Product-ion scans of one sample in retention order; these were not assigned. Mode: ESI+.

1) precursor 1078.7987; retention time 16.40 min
558.4384 2
559.4919 5
560.4688 3
591.4778 2
592.4440 4
593.4995 3
609.4415 22
610.4486 37
611.4689 29
627.5093 52
628.4962 100
629.4852 72
866.8979 2
929.8011 2
947.7645 5
1060.8680 49

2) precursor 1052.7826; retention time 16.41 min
558.4737 3
559.4618 5
560.4828 3
591.4609 2
592.4747 3
593.4193 6
609.4652 21
610.4026 39
611.4987 24
627.4210 43
628.4453 100
629.4359 79
721.7917 2
903.6681 2
920.9212 3
921.7412 12
939.8138 4
1008.9763 4
1016.9258 3
1024.9307 4
1034.7881 75
1035.8104 7

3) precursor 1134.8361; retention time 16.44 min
609.4027 3
627.4151 25
1076.8192 100
1116.9749 2

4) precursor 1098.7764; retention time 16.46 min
592.4644 5
625.4789 4
643.4014 40
657.5119 6
661.3961 100
662.1304 3
675.4137 17
915.7607 2
933.6913 4
1080.8009 25

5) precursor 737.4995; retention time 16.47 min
380.3195 7
439.2658 5
471.3403 3
582.5073 36
595.4951 7
596.5138 16
623.6317 2
650.4974 3
661.7032 2
669.4764 3
674.6990 3
677.8541 3
678.6442 2
679.5141 30
681.5051 7
683.6039 3
690.5083 2
691.5254 3
692.6802 3
700.6335 5
701.5925 17
702.6609 4
704.6240 3
705.6326 3
709.5390 3
718.5935 33
719.5855 100
720.5532 10

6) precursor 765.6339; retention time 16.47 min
376.3933 13
435.4305 11
436.4145 27
439.4250 8
465.4048 2
481.4360 8
587.5511 3
601.5665 2
605.5613 100
623.5717 23
647.5718 4
705.6146 2
723.6243 24
765.6356 11

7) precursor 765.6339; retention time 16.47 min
605.6459 10
629.6437 22
647.6168 100
648.4774 2
665.5989 61
666.4105 2
705.6782 4
707.6233 2
723.6957 45
747.0182 7
747.6776 43

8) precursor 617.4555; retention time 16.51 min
353.3118 5
409.2924 3
425.3115 2
481.3690 4
493.3464 7
531.4416 4
533.4322 5
547.5856 2
549.4114 100
550.1100 2
581.4929 2
599.4706 27

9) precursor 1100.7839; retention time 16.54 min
592.4100 4
593.4962 6
606.6560 3
607.4841 7
627.4369 3
640.3292 4
641.5989 6
643.5379 20
644.4666 37
645.4160 32
657.4017 18
658.4385 28
659.4982 32
661.4479 42
662.4597 100
663.5360 64
675.4656 27
676.4440 79
677.4468 60
678.2642 4
917.9194 3
934.8963 5
935.8073 5
1032.8599 4
1056.6930 4
1064.9305 4
1082.7880 94
1083.6799 5

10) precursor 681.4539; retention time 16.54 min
100.1116 2
294.3139 2
312.3250 3
354.3357 7
364.3571 5
381.3834 18
493.2490 2
494.2528 11
495.2565 16
496.2689 4
497.2704 6
540.4681 3
549.3087 6
550.3155 35
551.3180 75
552.3296 3
553.3336 7
605.3745 3
606.3783 20
607.3806 100
609.3977 2
644.5958 2
645.6287 21
662.6053 6
663.4424 43
663.6163 4

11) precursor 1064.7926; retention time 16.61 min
572.4622 4
609.4409 16
623.4326 23
627.3456 100
628.4562 2
641.3898 66
642.1539 3
645.6581 3
659.4844 5
754.4719 2
804.5709 3
915.8388 3
917.9193 2
919.8091 3
928.7391 3
933.6782 8
976.8336 2
1006.8614 3
1020.7711 2
1028.8199 8
1032.7815 7
1036.7250 3
1046.7380 93
1047.5930 19

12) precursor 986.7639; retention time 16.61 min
968.9237 100
970.0131 28

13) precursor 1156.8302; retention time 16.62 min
661.4151 13
675.4587 11
1098.7966 100
1099.5743 2
1138.8455 4

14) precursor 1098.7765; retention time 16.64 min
592.4783 5
606.4342 4
625.3847 6
629.4832 4
639.4634 4
643.4056 45
647.3996 6
657.4202 28
661.4183 100
662.3625 2
675.4360 69
915.7468 3
933.7274 5
1080.8671 41
1081.8663 2

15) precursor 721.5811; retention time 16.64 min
227.1216 3
245.1389 14
358.2626 9
477.3975 9
495.3570 3
580.4105 2
590.4883 16
607.8638 10
608.5361 100
609.2181 2
619.5370 4
633.5182 2
653.3651 2
679.6617 3
693.6847 4
702.5996 3
703.6027 18
704.6203 2

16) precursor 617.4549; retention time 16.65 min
291.1454 3
353.2793 3
409.2937 12
425.3133 9
481.3320 12
493.3322 14
531.3848 3
533.4590 4
547.5232 3
549.4088 100
561.5062 2
581.5287 2
599.5131 32

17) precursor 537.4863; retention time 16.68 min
121.0662 6
133.0795 10
137.0433 7
147.0914 11
149.1379 8
151.0937 7
161.1186 13
163.1383 8
165.0934 13
175.1244 13
179.1840 22
181.1902 7
189.1773 14
193.1419 13
203.2104 6
207.1483 10
221.1919 14
239.2769 7
245.2192 87
263.2395 100
281.2428 20
469.4654 14
477.4348 6
481.3805 8
501.4942 12
518.6065 15
519.4925 81
520.3086 7

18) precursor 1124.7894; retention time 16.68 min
592.4786 4
606.4231 3
625.4202 5
628.2438 2
639.5919 4
643.4443 49
657.4526 31
661.4427 100
675.4482 72
679.5070 3
941.8144 3
959.9153 8
1066.9220 8
1088.8428 3
1106.9048 41

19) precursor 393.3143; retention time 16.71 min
95.0875 6
97.0649 7
109.1041 5
111.1217 10
123.1401 4
125.1313 6
199.0890 9
211.1591 8
227.1456 6
239.1127 5
249.2410 5
251.1259 10
253.2607 4
265.1919 4
267.0860 32
268.1229 100
269.1358 31
281.2759 4
283.2036 12
291.2105 5
295.1578 5
297.3053 9
309.1787 20
311.3294 4
319.3823 4
323.3130 8
335.2249 27
375.3497 88

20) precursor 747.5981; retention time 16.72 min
245.1238 11
358.2167 7
503.4366 10
521.4026 3
606.5341 3
616.4866 15
633.3215 4
634.5055 100
659.5801 2
719.6418 4
728.8425 2
729.6383 13

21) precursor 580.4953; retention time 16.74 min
353.2153 12
367.1914 4
561.7787 8
562.7827 28
563.5166 100

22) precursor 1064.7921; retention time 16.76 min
558.3874 5
572.4187 3
591.4906 5
609.4302 38
623.4783 15
627.4293 100
641.4462 36
645.5288 2
915.7363 3
933.7142 9
1028.9198 2
1046.8080 46

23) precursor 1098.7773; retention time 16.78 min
526.2129 2
592.4216 7
625.4911 5
629.3985 7
643.4000 45
647.4112 13
657.5182 9
661.4265 100
662.2171 3
675.4375 19
679.3922 2
915.7748 3
933.7372 5
1054.9347 2
1080.7916 38

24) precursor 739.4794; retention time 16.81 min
184.0115 5
380.3056 4
381.3604 5
411.3687 4
439.4754 4
582.6068 4
583.5842 19
584.5385 10
647.4656 18
663.5901 10
671.5327 2
675.5643 3
676.6303 3
679.6163 5
680.9010 13
681.7097 77
682.7139 3
685.6543 3
693.6792 5
694.7853 2
702.8176 9
703.6647 18
704.5605 3
706.6348 3
707.5274 6
720.6284 64
721.6031 100
722.5635 9

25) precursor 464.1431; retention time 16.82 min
95.0850 6
95.1115 4
119.0417 4
121.8868 4
147.0656 9
149.0447 13
151.0392 6
152.0707 4
228.1244 4
235.8023 4
236.2369 28
256.7343 5
289.8006 5
296.7044 4
341.0148 20
342.0161 16
343.0146 100
359.0298 7
360.0269 5
361.0257 39
405.3050 18
420.1768 5
431.0874 28

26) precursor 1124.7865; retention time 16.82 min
592.4001 8
625.3234 4
627.4480 3
628.4221 5
629.5065 4
641.4333 3
642.4271 4
643.4824 45
657.4111 11
661.4001 100
675.5056 26
864.6555 3
959.8425 3
1065.8352 12
1066.8285 67
1067.4869 4
1088.8478 2
1106.2026 2
1106.9426 35

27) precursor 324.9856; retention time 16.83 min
97.0922 4
109.0935 5
123.1322 5
163.0354 2
166.1744 3
195.1188 3
203.0567 4
213.0947 4
215.2314 4
221.2567 2
239.0761 3
251.2692 11
255.2748 6
265.2331 5
267.2131 4
269.0847 6
276.1632 3
279.2429 3
283.2033 6
289.2121 17
293.1534 5
295.1168 2
297.0887 7
306.2039 9
307.2062 100
308.6800 6
311.8959 3
316.0701 5

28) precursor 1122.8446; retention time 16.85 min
609.5399 2
627.4319 16
641.4802 10
1046.8528 2
1064.7676 100
1104.9015 4

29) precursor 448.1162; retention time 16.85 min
109.1012 7
113.9794 5
116.9405 6
125.9475 5
147.0655 19
148.0634 5
149.0446 19
149.0621 13
150.0435 6
151.0417 8
190.9886 4
271.8188 5
321.3203 5
326.9834 8
327.3427 5
327.9868 13
338.2827 5
342.0190 20
343.0143 49
344.0146 100
358.8610 5
360.0276 6
361.0254 12
362.0251 40
393.7328 5
421.0374 5

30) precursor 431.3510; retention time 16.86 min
164.9997 4
167.0790 3
340.9900 15
341.9971 15
342.9654 100
343.9314 3
360.8700 10
413.3057 11

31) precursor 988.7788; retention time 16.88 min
970.9160 100

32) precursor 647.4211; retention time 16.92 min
479.2340 7
535.2964 56
591.3593 100
647.4215 81

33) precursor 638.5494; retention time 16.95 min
132.0068 100
382.3992 2
602.7188 2
606.6738 2
619.9064 2
620.6001 21
621.5266 2

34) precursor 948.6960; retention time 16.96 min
501.5294 6
519.4834 9
537.4969 100
538.1735 3
727.5844 4
834.7260 2
835.8264 4
912.8383 2
916.7068 2
920.8794 3
930.6811 17
931.6556 4

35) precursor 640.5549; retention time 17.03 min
132.0038 57
132.9767 21
134.0925 6
290.3198 2
384.3423 2
542.4611 3
577.5276 3
580.4239 3
584.3887 7
594.6084 2
604.5883 6
608.6616 2
612.4674 3
621.7092 9
622.6041 100
623.5532 3

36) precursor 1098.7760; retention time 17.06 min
158.1048 5
214.7560 6
237.2693 6
260.8984 6
310.9255 6
438.9542 6
461.2858 6
461.3347 5
479.2217 6
507.4183 11
544.9694 6
574.4839 6
592.5014 16
611.3394 6
643.3781 15
714.6362 6
746.2526 6
834.6115 5
1098.7666 100

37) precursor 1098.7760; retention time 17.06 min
592.4689 4
615.3349 6
625.3211 3
633.3705 7
643.4334 48
661.4196 100
933.7467 3
1080.7837 22

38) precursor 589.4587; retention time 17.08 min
179.0583 8
251.1928 4
265.2472 6
277.1609 22
295.3042 5
304.2458 4
339.2983 2
375.1879 11
385.1608 14
515.3767 2
531.4528 12
533.3361 4
542.5087 15
553.5341 6
554.6226 4
557.5277 2
570.6201 19
571.5832 100
572.5330 9

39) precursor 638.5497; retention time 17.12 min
132.0341 100
582.5320 2
602.5441 3
606.5750 3
620.6733 24
621.6597 5

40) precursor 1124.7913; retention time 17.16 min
592.3547 5
625.3848 6
643.3839 50
657.4276 4
661.4151 100
675.3976 7
959.7529 3
1106.8086 20

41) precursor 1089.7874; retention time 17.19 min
1021.6299 2
1031.7979 2
1035.7926 2
1053.8536 42
1071.8549 100
1072.7289 2

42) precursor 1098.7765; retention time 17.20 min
107.8919 5
111.9443 5
300.0404 5
312.9912 5
314.8478 5
334.8071 6
377.1880 6
461.9588 5
546.1899 6
656.4559 5
748.1850 6
803.6035 6
847.1017 5
1039.6731 10
1098.7659 100

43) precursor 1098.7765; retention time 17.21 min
578.3651 2
592.5143 3
615.3427 4
625.4183 5
629.4542 8
633.4323 4
643.4039 43
647.4998 18
661.4447 100
933.8641 3
1080.8608 26

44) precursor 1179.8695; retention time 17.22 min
395.3374 6
515.5145 10
542.5427 8
776.7612 7
865.8090 11
881.6257 6
901.5764 13
904.5609 8
907.4351 8
912.5917 6
962.8139 5
966.0260 6
967.8137 8
1028.5793 6
1034.8368 37
1048.5662 7
1104.1099 8
1109.8760 7
1117.8809 8
1135.8712 8
1143.7036 18
1144.5874 6
1147.8025 7
1150.9163 6
1161.8223 100
1162.8445 10

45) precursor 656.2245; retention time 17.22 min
236.9813 17
311.0739 3
371.1026 3
445.1334 2
607.1232 100
637.5833 18
638.5516 16

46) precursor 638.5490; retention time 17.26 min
132.0512 60
382.2892 5
570.3829 4
579.4246 7
580.5713 4
582.4075 8
593.5663 3
595.0402 3
602.5728 7
603.5575 6
606.6474 9
619.8297 13
620.6457 100
621.6028 18

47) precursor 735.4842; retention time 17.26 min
245.1939 4
411.4174 5
437.4437 3
491.5490 3
562.6725 3
563.6399 3
604.6742 4
615.5836 3
622.4562 27
633.5850 22
634.6743 2
635.5892 12
636.5730 8
648.6937 3
667.4633 3
675.6747 3
676.6353 4
677.6131 7
689.6660 3
690.9597 3
693.7033 9
698.7240 4
699.6152 12
703.6931 5
707.6521 6
716.6476 41
717.6290 100
718.7319 4

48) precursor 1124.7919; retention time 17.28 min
578.4668 4
592.4650 5
611.4384 4
625.5186 6
629.4127 25
643.4874 44
646.8504 3
647.4564 47
648.1297 2
661.4808 100
662.5505 2
675.4545 3
679.5334 2
959.9269 5
1066.7731 2
1089.0570 2
1106.8339 36

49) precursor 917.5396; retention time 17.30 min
491.2431 3
507.2390 3
508.2463 5
517.2222 36
524.2411 4
534.2262 4
535.2335 27
545.2182 4
551.2283 85
552.2358 100
561.2117 11
579.2230 51
580.2314 3
593.2380 7
595.2542 25
605.2383 5
611.2487 17
620.2253 11
621.2328 50
639.2438 75
802.5391 6
829.5246 3
830.5331 5
839.5096 10
867.5061 3
889.5463 10
899.5299 19
917.5348 6

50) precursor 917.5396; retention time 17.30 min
551.3269 7
621.3224 3
639.2994 100
640.1067 3
889.6530 15
899.5832 91
900.5604 2

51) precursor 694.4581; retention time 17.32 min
454.3871 2
514.5864 2
553.5195 16
658.6423 8
675.7253 16
676.7974 100
677.5106 97
678.4258 2

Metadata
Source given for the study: soil microbial community
MS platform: LTQ Orbitrap Velos Pro
Method: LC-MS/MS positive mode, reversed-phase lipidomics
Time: 0 min after wet-up
Material: arid grassland soil
Treatment: dry soil, no rewetting
Project: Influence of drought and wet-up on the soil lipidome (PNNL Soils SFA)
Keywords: soil lipidomics, drought, wet-up
